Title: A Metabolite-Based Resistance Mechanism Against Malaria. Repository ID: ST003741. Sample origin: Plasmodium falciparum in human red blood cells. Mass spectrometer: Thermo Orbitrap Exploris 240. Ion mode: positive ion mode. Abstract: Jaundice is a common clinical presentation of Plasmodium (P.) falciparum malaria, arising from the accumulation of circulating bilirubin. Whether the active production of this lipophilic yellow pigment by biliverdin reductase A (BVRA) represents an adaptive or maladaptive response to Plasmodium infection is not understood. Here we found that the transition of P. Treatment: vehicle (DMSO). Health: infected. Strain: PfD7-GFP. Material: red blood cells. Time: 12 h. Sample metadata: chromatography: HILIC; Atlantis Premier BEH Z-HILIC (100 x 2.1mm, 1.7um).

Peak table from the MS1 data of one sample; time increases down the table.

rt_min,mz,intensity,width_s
14.62,837.163,9.6e4,9
14.62,794.419,9.3e4,8
14.62,886.465,7.7e4,13
14.63,799.684,1.4e5,32
14.63,887.174,1.3e5,26
14.63,838.276,1.3e5,14
14.63,721.573,1.2e5,6
14.63,839.221,1.1e5,15
14.63,797.683,1.1e5,8
14.63,857.168,9.6e4,25
14.63,849.332,9.1e4,13
14.63,69.045,7.1e4,295
14.65,843.220,1.9e5,12
14.65,839.441,1.6e5,15
14.65,839.610,1.6e5,20
14.65,858.171,1.1e5,13
14.65,234.181,1.1e5,7
14.65,837.329,1.0e5,16
14.65,894.526,8.3e4,6
14.66,843.722,4.6e5,4
14.66,894.232,2.0e5,7
14.66,797.788,1.9e5,17
14.66,887.585,1.3e5,13
14.66,888.584,1.3e5,9
14.68,893.470,1.4e5,16
14.68,799.789,1.0e5,13
14.68,74.097,7.2e4,11
14.69,890.292,1.5e5,17
14.69,857.568,1.3e5,26
14.69,886.409,1.3e5,9
14.69,857.668,1.3e5,22
14.69,848.995,1.2e5,5
14.69,836.997,1.1e5,18
14.69,840.830,9.7e4,8
14.69,800.420,9.5e4,7
14.69,754.298,8.8e4,6
14.69,793.789,8.6e4,8
14.69,845.109,6.7e4,7
14.71,896.525,2.9e5,10
14.71,847.053,1.9e5,31
